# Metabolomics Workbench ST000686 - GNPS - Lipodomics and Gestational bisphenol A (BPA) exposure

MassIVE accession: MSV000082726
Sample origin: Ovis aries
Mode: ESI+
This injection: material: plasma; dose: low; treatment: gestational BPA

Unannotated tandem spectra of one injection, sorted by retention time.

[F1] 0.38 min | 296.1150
96.921 (23), 98.919 (19), 104.108 (7), 112.894 (19), 114.892 (100), 116.891 (69), 136.940 (7), 138.938 (19), 149.023 (4), 156.042 (6), 166.012 (7), 180.103 (7), 214.004 (6), 214.835 (9), 236.041 (8), 236.883 (11), 236.992 (20), 238.880 (22)

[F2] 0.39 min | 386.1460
112.895 (100), 114.892 (70), 136.939 (31), 138.937 (80), 139.940 (22), 140.066 (41), 203.973 (21), 204.966 (19), 205.967 (17), 220.940 (56), 221.946 (47), 268.831 (21), 270.829 (25), 287.972 (32), 288.801 (34), 302.945 (32), 303.945 (69), 304.954 (18)

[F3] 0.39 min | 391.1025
112.895 (73), 136.940 (17), 210.872 (4), 218.943 (2), 226.987 (2), 292.875 (100), 293.877 (3), 308.849 (3)

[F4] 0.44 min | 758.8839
136.939 (20), 218.942 (30), 234.915 (17), 284.970 (6), 300.945 (52), 316.918 (71), 332.894 (9), 382.946 (8), 398.921 (28), 414.895 (11), 464.951 (15), 480.925 (64), 496.899 (33), 562.927 (37), 578.902 (88), 594.875 (22), 660.905 (36), 758.883 (100)

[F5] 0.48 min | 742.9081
136.939 (16), 218.942 (31), 284.971 (14), 292.875 (15), 300.947 (65), 316.921 (52), 382.952 (16), 398.926 (21), 464.953 (36), 480.930 (54), 496.903 (11), 546.955 (19), 562.932 (84), 578.906 (39), 644.937 (24), 682.854 (13), 683.017 (12), 742.911 (100)

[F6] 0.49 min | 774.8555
136.941 (25), 218.944 (27), 234.918 (31), 300.947 (37), 316.920 (100), 332.893 (24), 340.883 (14), 398.924 (61), 414.899 (29), 480.927 (36), 496.902 (61), 512.872 (19), 578.875 (22), 578.904 (57), 594.879 (76), 676.801 (25), 676.877 (43), 774.858 (88)

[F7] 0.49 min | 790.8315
176.875 (25), 234.916 (27), 316.923 (58), 332.891 (41), 398.925 (30), 414.892 (43), 496.900 (58), 512.872 (74), 594.878 (82), 610.785 (25), 610.851 (81), 692.788 (29), 693.040 (29), 693.105 (38), 708.864 (21), 730.844 (21), 760.718 (25), 790.833 (100)

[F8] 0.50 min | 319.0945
91.055 (2), 94.930 (9), 97.065 (2), 119.085 (1), 136.940 (32), 138.938 (43), 160.904 (4), 176.874 (2), 176.933 (3), 189.163 (5), 218.944 (9), 220.941 (21), 236.915 (14), 237.046 (4), 274.910 (11), 283.207 (2), 301.219 (7), 319.095 (100)

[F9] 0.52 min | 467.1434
112.895 (4), 136.942 (3), 138.940 (9), 144.926 (5), 220.941 (6), 302.943 (11), 303.132 (4), 324.905 (4), 385.041 (3), 393.090 (5), 393.199 (3), 394.088 (9), 414.304 (11), 432.314 (8), 449.255 (5), 450.154 (7), 450.320 (12), 467.148 (100)

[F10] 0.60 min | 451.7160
107.085 (17), 117.069 (11), 119.086 (100), 133.067 (7), 135.080 (62), 135.101 (3), 239.148 (7), 307.197 (5), 340.278 (10), 354.088 (7), 373.267 (13), 392.151 (7), 395.101 (4), 415.296 (3), 416.316 (13), 434.287 (6), 434.331 (6), 435.169 (11)

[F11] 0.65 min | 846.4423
119.086 (14), 135.080 (3), 281.138 (8), 415.211 (100), 432.238 (45), 846.442 (18)

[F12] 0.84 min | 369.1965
55.057 (2), 83.050 (12), 133.064 (2), 175.014 (8), 227.045 (6), 257.057 (12), 313.120 (100)

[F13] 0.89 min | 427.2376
59.062 (36), 89.062 (2), 119.086 (16), 133.064 (3), 133.087 (2), 177.114 (2), 262.981 (4), 283.175 (5), 284.177 (6), 344.987 (6), 345.121 (3), 345.176 (4), 345.237 (5), 367.136 (2), 391.318 (4), 409.307 (3), 410.319 (21), 427.236 (100)

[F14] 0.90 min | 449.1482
83.050 (2), 163.015 (3), 260.993 (5), 337.024 (51), 367.141 (2), 393.086 (100), 449.149 (67)

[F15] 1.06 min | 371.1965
59.062 (95), 119.084 (6), 129.053 (26), 147.063 (6), 157.100 (5), 175.015 (25), 185.134 (9), 203.141 (6), 231.078 (7), 241.059 (5), 259.073 (14), 259.079 (8), 268.261 (12), 293.247 (8), 315.135 (49), 339.084 (9), 353.286 (6), 371.200 (100)

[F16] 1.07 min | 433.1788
107.085 (3), 119.085 (57), 120.088 (21), 133.063 (2), 135.080 (18), 136.085 (12), 147.062 (4), 244.996 (3), 253.149 (3), 281.137 (2), 282.143 (10), 296.126 (2), 336.106 (3), 351.097 (24), 392.166 (6), 398.202 (6), 416.213 (100)

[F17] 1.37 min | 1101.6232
499.221 (2), 523.221 (2), 558.296 (12), 582.295 (14), 1101.629 (100)

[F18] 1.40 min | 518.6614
125.001 (3), 146.981 (33), 147.982 (2), 184.073 (11), 313.273 (35), 314.281 (5), 335.250 (3), 381.301 (2), 399.175 (4), 437.184 (4), 459.189 (2), 459.247 (100), 460.249 (13), 500.312 (3), 516.652 (4)

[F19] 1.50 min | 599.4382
104.108 (16), 133.085 (1), 184.072 (7), 185.076 (3), 415.254 (1), 459.251 (1), 483.246 (5), 518.325 (3), 542.327 (1), 569.309 (1), 582.250 (1), 597.522 (1), 599.439 (100)

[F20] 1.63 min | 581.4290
56.053 (1), 71.075 (2), 86.097 (21), 184.073 (1), 198.089 (2), 313.271 (1), 337.027 (1), 413.051 (1), 437.206 (1), 496.334 (1), 510.356 (10), 521.172 (1), 522.354 (2), 523.360 (4), 525.182 (4), 579.569 (2), 581.429 (100)

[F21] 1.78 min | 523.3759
86.098 (4), 104.108 (21), 105.111 (6), 125.000 (7), 166.063 (2), 184.074 (100), 185.076 (32), 258.110 (3), 340.293 (6), 446.275 (3), 505.349 (44), 521.678 (4)

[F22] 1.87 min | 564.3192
100.112 (17), 119.085 (6), 220.125 (8), 223.147 (14), 235.148 (43), 237.165 (15), 279.123 (6), 313.134 (3), 313.150 (3), 331.147 (32), 413.197 (9), 435.171 (6), 465.217 (22), 473.255 (4), 504.240 (5), 530.892 (9), 547.267 (15), 564.324 (100)

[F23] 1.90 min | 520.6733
86.096 (4), 104.107 (34), 163.026 (4), 184.072 (100), 258.109 (12), 337.272 (6), 401.197 (50), 443.268 (10), 448.200 (7), 461.196 (13), 461.237 (4), 461.252 (23), 465.157 (4), 465.178 (13), 502.323 (38), 503.327 (16), 504.266 (13), 518.627 (9)

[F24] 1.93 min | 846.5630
104.107 (3), 279.118 (1), 463.217 (15), 485.263 (14), 532.336 (2), 542.586 (1), 544.336 (66), 566.316 (7), 679.432 (2), 846.555 (100)

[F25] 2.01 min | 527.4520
89.061 (21), 90.064 (4), 133.086 (43), 134.089 (12), 177.112 (16), 178.115 (7), 221.138 (4), 222.141 (3), 239.150 (4), 240.152 (3), 283.176 (4), 284.178 (4), 327.201 (89), 328.206 (100), 471.107 (3), 510.187 (3), 510.408 (34), 525.734 (3)

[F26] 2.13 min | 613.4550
83.061 (3), 104.106 (10), 301.210 (2), 335.124 (4), 457.234 (7), 475.243 (2), 488.056 (2), 512.198 (3), 531.162 (2), 531.358 (2), 532.346 (3), 553.103 (2), 553.255 (89), 553.447 (4), 595.380 (8), 613.454 (100)

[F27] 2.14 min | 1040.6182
184.072 (2), 492.344 (3), 509.378 (3), 510.355 (100), 553.255 (61), 980.553 (3), 1040.622 (13)

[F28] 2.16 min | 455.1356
212.234 (4), 295.199 (3), 335.187 (2), 354.153 (3), 354.239 (2), 395.166 (5), 414.270 (8), 455.134 (100)

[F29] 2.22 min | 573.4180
261.044 (1), 453.184 (17), 457.140 (1), 471.194 (3), 471.216 (2), 513.231 (2), 531.167 (1), 531.252 (1), 532.169 (6), 546.363 (1), 555.363 (1), 573.416 (100)

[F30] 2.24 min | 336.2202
151.096 (2), 294.275 (2), 295.194 (100), 313.203 (40), 331.214 (10)

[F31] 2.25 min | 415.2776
119.085 (8), 295.194 (100), 313.204 (34), 331.215 (3), 355.215 (9), 355.250 (6), 415.281 (20)

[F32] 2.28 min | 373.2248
235.149 (7), 283.263 (21), 284.268 (100), 295.193 (2), 313.210 (6), 332.283 (3), 338.274 (3), 338.282 (3), 356.293 (5)

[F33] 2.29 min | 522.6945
86.096 (4), 104.108 (14), 125.000 (6), 184.072 (100), 185.080 (3), 258.109 (5), 339.290 (5), 403.212 (3), 445.271 (2), 455.128 (2), 504.345 (33), 505.342 (7)

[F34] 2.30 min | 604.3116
74.096 (2), 86.098 (2), 104.110 (2), 146.979 (5), 341.305 (13), 487.279 (44), 530.386 (3), 546.352 (75), 604.311 (100)

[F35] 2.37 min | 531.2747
104.106 (2), 119.086 (68), 133.065 (11), 235.149 (3), 243.101 (2), 261.111 (2), 263.128 (4), 279.122 (1), 307.116 (5), 342.308 (3), 397.201 (6), 411.179 (8), 471.307 (3), 472.309 (19), 531.275 (100)

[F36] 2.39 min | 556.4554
184.074 (2), 201.112 (10), 269.104 (1), 311.294 (24), 312.304 (1), 321.030 (2), 371.228 (2), 377.091 (5), 433.154 (4), 497.311 (1), 498.280 (2), 521.370 (1), 525.360 (1), 539.191 (13), 539.346 (1), 539.409 (1), 545.404 (12), 556.456 (100)

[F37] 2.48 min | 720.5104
133.085 (2), 151.051 (1), 184.072 (5), 195.080 (2), 256.299 (4), 521.272 (6), 546.350 (4), 554.334 (4), 554.834 (2), 562.322 (3), 605.566 (1), 621.307 (2), 659.287 (5), 660.291 (48), 661.306 (2), 685.417 (2), 703.421 (2), 720.501 (100)

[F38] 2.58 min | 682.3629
393.086 (1), 525.181 (3), 581.244 (12), 622.337 (1), 637.305 (23), 680.166 (1), 682.364 (100)

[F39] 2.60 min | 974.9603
581.243 (13), 582.246 (2), 637.305 (100), 638.309 (20), 654.333 (16), 655.335 (4), 659.288 (77), 660.290 (14), 966.447 (3), 966.947 (3), 974.958 (58)

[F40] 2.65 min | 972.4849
581.243 (15), 582.246 (2), 637.306 (100), 638.310 (23), 654.333 (26), 655.335 (5), 972.484 (15)

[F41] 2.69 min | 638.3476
337.024 (10), 338.028 (5), 393.087 (9), 394.091 (8), 469.118 (4), 470.122 (6), 525.181 (13), 526.185 (33), 581.244 (23), 582.247 (100)

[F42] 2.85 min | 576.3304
104.107 (4), 119.085 (41), 133.064 (8), 184.072 (4), 263.126 (10), 307.117 (4), 397.200 (17), 411.176 (3), 517.270 (7), 517.319 (3), 531.273 (100), 558.392 (4), 576.337 (90)

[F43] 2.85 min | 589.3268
59.062 (35), 119.085 (1), 472.289 (2), 531.272 (2), 587.435 (2), 589.327 (100)

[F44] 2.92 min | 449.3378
59.062 (100), 59.088 (3), 121.026 (3), 149.022 (29), 328.890 (10), 369.297 (4), 389.303 (4), 389.346 (7), 417.340 (15), 431.379 (8)

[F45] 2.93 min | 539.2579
104.107 (5), 107.049 (5), 131.049 (2), 131.084 (6), 133.065 (2), 141.069 (2), 144.057 (3), 159.080 (39), 175.015 (11), 184.073 (22), 185.076 (6), 231.078 (10), 253.121 (4), 479.199 (2), 483.191 (15), 521.380 (9), 537.650 (2), 539.255 (100)

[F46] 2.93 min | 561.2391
104.107 (1), 356.322 (1), 501.293 (1), 502.299 (10), 559.424 (1), 561.236 (100)

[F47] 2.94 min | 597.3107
59.062 (13), 455.135 (13), 473.158 (1), 510.380 (1), 537.280 (6), 539.246 (1), 595.428 (2), 597.307 (100)

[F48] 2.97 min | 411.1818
105.073 (3), 109.104 (3), 119.087 (3), 133.065 (100), 135.081 (4), 175.150 (3), 215.109 (2), 261.113 (3), 277.107 (6), 329.245 (5), 333.280 (6), 351.300 (5), 351.327 (3), 361.308 (2), 379.322 (11), 393.331 (2), 393.357 (4), 411.181 (81)

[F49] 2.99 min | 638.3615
100.113 (12), 337.024 (11), 338.027 (5), 393.085 (9), 394.088 (5), 469.121 (3), 470.125 (5), 525.178 (8), 526.182 (33), 539.257 (10), 553.253 (4), 580.376 (3), 581.242 (14), 582.243 (100), 621.305 (2), 636.266 (5), 638.358 (73)

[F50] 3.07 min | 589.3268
59.062 (50), 177.116 (1), 309.204 (14), 426.328 (1), 533.277 (2), 571.429 (1), 589.328 (100)

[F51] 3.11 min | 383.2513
301.142 (2), 323.225 (100), 341.236 (34), 359.247 (3), 383.254 (24)

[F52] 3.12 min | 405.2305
323.225 (44), 327.292 (3), 341.235 (15), 345.216 (17), 364.253 (3), 382.259 (2), 405.229 (100)

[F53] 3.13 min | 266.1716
121.015 (1), 122.032 (1), 123.043 (1), 149.023 (21), 150.025 (26), 192.076 (3), 206.084 (1), 224.099 (2), 266.171 (100)

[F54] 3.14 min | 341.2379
59.062 (3), 69.074 (4), 85.067 (5), 113.061 (3), 152.059 (5), 215.095 (3), 229.040 (6), 249.218 (5), 251.044 (3), 253.250 (4), 273.254 (9), 281.245 (5), 291.268 (4), 296.292 (5), 299.256 (4), 301.141 (17), 323.224 (100), 341.239 (36)

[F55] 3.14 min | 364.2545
57.071 (2), 253.252 (3), 254.257 (4), 255.256 (8), 323.226 (100), 324.236 (3), 327.286 (2), 329.297 (46), 341.237 (26), 347.307 (28), 359.244 (4), 364.256 (6)

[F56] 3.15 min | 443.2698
309.210 (23), 323.226 (100), 327.221 (6), 341.236 (33), 359.247 (3), 383.247 (12), 383.282 (6), 443.267 (22)

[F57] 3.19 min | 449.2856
59.062 (10), 104.992 (10), 137.019 (3), 315.225 (12), 367.282 (100), 389.261 (28), 407.260 (3), 431.384 (4), 449.284 (32)

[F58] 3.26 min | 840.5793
184.073 (30), 604.337 (2), 714.471 (5), 720.441 (3), 780.465 (2), 804.554 (63), 822.565 (68), 840.573 (100)

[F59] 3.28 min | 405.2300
149.021 (1), 259.033 (2), 323.226 (22), 326.880 (2), 341.238 (8), 345.214 (3), 345.300 (2), 364.256 (3), 387.049 (1), 387.329 (1), 405.230 (100)

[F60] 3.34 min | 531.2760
117.069 (2), 119.085 (53), 133.064 (10), 235.148 (2), 237.162 (1), 243.101 (1), 263.128 (2), 307.116 (4), 397.200 (6), 411.182 (6), 471.257 (1), 531.275 (100)

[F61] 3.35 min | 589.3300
59.063 (19), 309.205 (1), 469.178 (4), 509.284 (1), 523.198 (1), 527.485 (1), 529.206 (3), 529.225 (1), 529.847 (2), 531.274 (1), 531.370 (1), 553.430 (2), 554.379 (2), 559.233 (1), 572.400 (2), 587.511 (2), 589.328 (100)

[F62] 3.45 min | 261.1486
98.976 (100), 99.979 (32), 140.001 (40), 140.997 (25), 141.050 (15), 149.094 (10), 159.028 (8), 159.037 (11), 159.048 (11), 160.037 (21), 201.065 (30)

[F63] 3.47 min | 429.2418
59.063 (1), 88.114 (3), 165.092 (3), 312.299 (2), 369.282 (1), 380.327 (2), 412.320 (1), 429.242 (100)

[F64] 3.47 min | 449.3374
59.063 (100), 137.138 (6), 389.315 (7), 431.347 (5)

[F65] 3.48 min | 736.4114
100.113 (15), 184.071 (1), 353.185 (5), 413.261 (1), 581.275 (7), 637.342 (49), 677.400 (3), 719.464 (1), 736.412 (100)

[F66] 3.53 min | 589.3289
59.062 (21), 531.273 (1), 587.434 (1), 589.326 (100)

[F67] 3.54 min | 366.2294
88.076 (52), 88.113 (100), 279.094 (5), 366.231 (19)

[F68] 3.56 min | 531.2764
115.052 (1), 119.085 (51), 133.065 (15), 235.147 (3), 243.102 (4), 261.110 (1), 263.128 (1), 279.121 (1), 307.117 (3), 351.256 (2), 397.201 (7), 411.179 (7), 471.295 (2), 531.275 (100)

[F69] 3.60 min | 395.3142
69.079 (3), 81.069 (2), 90.064 (3), 123.115 (3), 133.103 (3), 147.119 (2), 152.029 (3), 179.179 (2), 195.123 (6), 196.123 (3), 274.938 (3), 308.180 (3), 335.210 (2), 349.312 (3), 363.324 (15), 377.341 (22), 378.329 (6), 395.311 (100)

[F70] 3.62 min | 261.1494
89.060 (3), 98.976 (100), 99.982 (19), 140.000 (54), 141.004 (27), 141.041 (6), 158.050 (4), 159.033 (53), 160.000 (36), 160.036 (13), 178.100 (5), 201.062 (5), 242.972 (17)

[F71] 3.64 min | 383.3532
57.073 (7), 59.065 (4), 67.056 (15), 81.073 (6), 109.101 (100), 121.100 (5), 123.116 (3), 127.111 (22), 161.140 (3), 239.238 (6), 301.140 (56), 322.993 (5), 323.224 (15), 323.292 (8), 341.242 (9), 351.289 (7), 351.325 (9), 365.338 (26)

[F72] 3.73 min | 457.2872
155.032 (3), 173.043 (4), 285.165 (4), 289.098 (10), 323.224 (52), 337.241 (31), 341.235 (20), 345.160 (16), 355.250 (13), 373.263 (4), 397.262 (13), 397.295 (17), 401.223 (61), 408.361 (2), 415.268 (1), 415.309 (2), 457.285 (100)

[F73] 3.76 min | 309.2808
59.053 (19), 59.062 (2), 81.071 (14), 83.085 (3), 119.088 (7), 121.031 (28), 133.103 (7), 135.113 (11), 149.021 (69), 155.080 (4), 165.025 (12), 175.131 (4), 237.111 (20), 277.218 (5), 309.278 (100)

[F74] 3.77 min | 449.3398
59.062 (100), 350.344 (5), 403.390 (2), 417.332 (11), 431.388 (4), 449.335 (78)
